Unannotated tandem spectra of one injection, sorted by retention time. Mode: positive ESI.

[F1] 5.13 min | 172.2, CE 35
HIGH (over 30%): 130.9 | MID (5 to 30%): 112.8; 154.0

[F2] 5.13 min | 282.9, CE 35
HIGH (over 30%): 241.9 | MID (5 to 30%): 237.0; 265.2 | LOW (up to 5%): 262.7

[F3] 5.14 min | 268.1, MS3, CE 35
HIGH (over 30%): 212.0 | LOW (up to 5%): 252.2

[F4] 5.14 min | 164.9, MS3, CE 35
HIGH (over 30%): 147.0 | MID (5 to 30%): 129.0

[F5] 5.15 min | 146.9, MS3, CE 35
HIGH (over 30%): 68.9; 110.9; 129.0 | MID (5 to 30%): 103.0

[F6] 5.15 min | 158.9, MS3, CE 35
HIGH (over 30%): 96.9 | MID (5 to 30%): 114.9; 128.9

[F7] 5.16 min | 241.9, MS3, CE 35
HIGH (over 30%): 213.9 | MID (5 to 30%): 197.9; 231.8 | LOW (up to 5%): 200.9; 216.1

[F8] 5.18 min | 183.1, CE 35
HIGH (over 30%): 146.8; 165.0 | MID (5 to 30%): 128.8; 141.9

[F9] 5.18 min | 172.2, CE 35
HIGH (over 30%): 130.8 | MID (5 to 30%): 112.8; 143.8; 153.9 | LOW (up to 5%): 154.9

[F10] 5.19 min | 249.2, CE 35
HIGH (over 30%): 114.9; 172.9 | MID (5 to 30%): 116.8; 203.0; 229.8; 231.0 | LOW (up to 5%): 193.1

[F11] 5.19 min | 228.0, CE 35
HIGH (over 30%): 186.9

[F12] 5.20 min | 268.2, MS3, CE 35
HIGH (over 30%): 212.1 | MID (5 to 30%): 252.2

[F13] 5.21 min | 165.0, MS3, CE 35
HIGH (over 30%): 146.9 | MID (5 to 30%): 128.9

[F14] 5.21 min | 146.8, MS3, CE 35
HIGH (over 30%): 68.9; 128.9 | MID (5 to 30%): 82.9; 98.9; 110.9

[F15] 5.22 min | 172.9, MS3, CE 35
HIGH (over 30%): 114.9; 116.4; 117.0 | MID (5 to 30%): 58.8; 62.1

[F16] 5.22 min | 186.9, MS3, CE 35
HIGH (over 30%): 114.9; 124.8; 145.8 | MID (5 to 30%): 96.8; 135.8; 142.8

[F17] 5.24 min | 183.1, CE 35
HIGH (over 30%): 141.9; 146.9; 165.0 | MID (5 to 30%): 129.0

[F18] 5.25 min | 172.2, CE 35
HIGH (over 30%): 130.9 | MID (5 to 30%): 112.6; 151.3

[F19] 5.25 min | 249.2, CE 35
HIGH (over 30%): 114.7; 173.0 | MID (5 to 30%): 100.7; 116.8; 159.0; 174.5; 203.0; 208.9; 220.9; 231.0

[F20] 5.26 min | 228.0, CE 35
HIGH (over 30%): 186.8 | LOW (up to 5%): 209.2

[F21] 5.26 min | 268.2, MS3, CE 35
HIGH (over 30%): 212.1 | MID (5 to 30%): 252.2

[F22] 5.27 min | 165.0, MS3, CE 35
HIGH (over 30%): 146.9 | MID (5 to 30%): 129.0; 137.0 | LOW (up to 5%): 123.0

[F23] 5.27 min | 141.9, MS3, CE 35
HIGH (over 30%): 97.9

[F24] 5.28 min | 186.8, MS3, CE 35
HIGH (over 30%): 124.9; 142.9; 145.9 | MID (5 to 30%): 96.9; 114.9; 135.9 | LOW (up to 5%): 159.1; 163.9

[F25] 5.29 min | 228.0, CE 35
HIGH (over 30%): 186.9 | LOW (up to 5%): 210.1

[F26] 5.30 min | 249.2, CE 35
HIGH (over 30%): 114.9; 172.9 | MID (5 to 30%): 116.9; 174.9; 193.1; 202.9; 230.9 | LOW (up to 5%): 221.1; 239.9

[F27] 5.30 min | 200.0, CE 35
HIGH (over 30%): 159.0 | MID (5 to 30%): 154.0

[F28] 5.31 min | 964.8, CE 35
HIGH (over 30%): 815.1; 900.6

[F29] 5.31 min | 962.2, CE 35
HIGH (over 30%): 867.7

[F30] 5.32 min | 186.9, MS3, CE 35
HIGH (over 30%): 114.9; 145.9 | MID (5 to 30%): 97.1; 124.9; 142.8; 163.9; 171.9

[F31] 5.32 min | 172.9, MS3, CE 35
HIGH (over 30%): 115.0; 116.7 | MID (5 to 30%): 113.7; 155.8

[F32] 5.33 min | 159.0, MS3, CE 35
HIGH (over 30%): 96.9; 114.9 | MID (5 to 30%): 113.0; 114.3; 118.0; 140.8 | LOW (up to 5%): 128.9

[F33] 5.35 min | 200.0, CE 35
HIGH (over 30%): 158.9 | MID (5 to 30%): 181.4 | LOW (up to 5%): 172.3

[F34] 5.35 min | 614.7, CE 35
HIGH (over 30%): 357.1; 544.9; 573.9; 582.4 | MID (5 to 30%): 588.5

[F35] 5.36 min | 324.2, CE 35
HIGH (over 30%): 269.2 | MID (5 to 30%): 268.2

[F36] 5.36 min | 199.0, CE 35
HIGH (over 30%): 96.9; 110.9; 158.0 | MID (5 to 30%): 98.0; 100.1; 110.1; 121.0; 153.0; 180.1

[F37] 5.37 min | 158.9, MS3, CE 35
HIGH (over 30%): 96.9 | MID (5 to 30%): 114.8; 117.9

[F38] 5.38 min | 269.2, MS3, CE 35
HIGH (over 30%): 212.2; 213.2 | MID (5 to 30%): 253.2

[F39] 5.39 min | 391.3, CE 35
HIGH (over 30%): 149.0; 166.9; 260.7; 261.9; 280.0 | MID (5 to 30%): 150.0; 168.0; 350.9; 365.7; 371.4

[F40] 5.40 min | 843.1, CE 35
HIGH (over 30%): 717.0; 783.7; 806.6

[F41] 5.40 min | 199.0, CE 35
HIGH (over 30%): 158.0; 181.0 | MID (5 to 30%): 86.3; 97.3; 107.0; 111.1; 125.2; 125.9; 128.2; 182.4

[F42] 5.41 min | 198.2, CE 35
HIGH (over 30%): 82.9; 95.0; 96.9; 107.0; 110.9; 125.0; 128.0; 156.3; 157.0; 180.0

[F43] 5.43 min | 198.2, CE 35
HIGH (over 30%): 83.0; 96.8; 121.0; 157.0; 180.0 | MID (5 to 30%): 86.0; 95.0; 106.9; 111.1; 128.1

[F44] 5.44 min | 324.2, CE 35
HIGH (over 30%): 269.1 | MID (5 to 30%): 268.2

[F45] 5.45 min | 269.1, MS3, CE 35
HIGH (over 30%): 213.1 | MID (5 to 30%): 212.1; 253.1

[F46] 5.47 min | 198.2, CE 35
HIGH (over 30%): 68.9; 81.0; 83.0; 97.1; 107.1; 109.1; 121.1; 156.9; 179.8; 181.1

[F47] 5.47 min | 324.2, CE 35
HIGH (over 30%): 268.3; 269.2

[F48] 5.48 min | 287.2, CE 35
HIGH (over 30%): 175.0; 199.0; 214.9; 224.8; 245.3; 246.0; 269.2 | MID (5 to 30%): 124.8; 190.0; 266.6

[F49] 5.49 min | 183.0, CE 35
HIGH (over 30%): 141.9; 146.9; 164.9 | MID (5 to 30%): 129.0

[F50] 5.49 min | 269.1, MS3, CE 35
HIGH (over 30%): 212.0; 213.1 | MID (5 to 30%): 253.2

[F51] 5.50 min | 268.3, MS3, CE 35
HIGH (over 30%): 212.1; 213.2 | MID (5 to 30%): 120.1; 155.6; 185.0; 252.0

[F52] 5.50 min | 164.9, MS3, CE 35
HIGH (over 30%): 128.9; 146.9 | MID (5 to 30%): 111.1

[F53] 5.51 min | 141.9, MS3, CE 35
HIGH (over 30%): 97.8 | MID (5 to 30%): 114.0

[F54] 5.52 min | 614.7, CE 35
HIGH (over 30%): 426.0; 509.0; 596.3; 605.6 | MID (5 to 30%): 465.5; 525.8; 533.8; 542.8; 588.9

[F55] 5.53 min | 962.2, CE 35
HIGH (over 30%): 898.8; 925.5

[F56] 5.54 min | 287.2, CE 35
HIGH (over 30%): 225.0; 266.8; 269.1; 271.5 | MID (5 to 30%): 160.9; 199.0; 217.0; 245.7; 251.3; 258.5

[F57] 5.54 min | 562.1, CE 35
HIGH (over 30%): 454.8; 512.7; 523.3 | MID (5 to 30%): 186.5; 532.6

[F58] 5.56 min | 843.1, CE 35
HIGH (over 30%): 799.5; 813.3; 814.1 | MID (5 to 30%): 567.9; 821.5

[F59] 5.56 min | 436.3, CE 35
HIGH (over 30%): 391.1 | MID (5 to 30%): 418.6 | LOW (up to 5%): 405.4

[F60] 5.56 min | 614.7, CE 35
HIGH (over 30%): 488.7; 543.3; 572.6; 583.7; 596.6 | MID (5 to 30%): 419.6

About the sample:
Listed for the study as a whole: food metagenome, blank sample
MS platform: LTQ-FT (Thermo Fisher Scientific)
Sample: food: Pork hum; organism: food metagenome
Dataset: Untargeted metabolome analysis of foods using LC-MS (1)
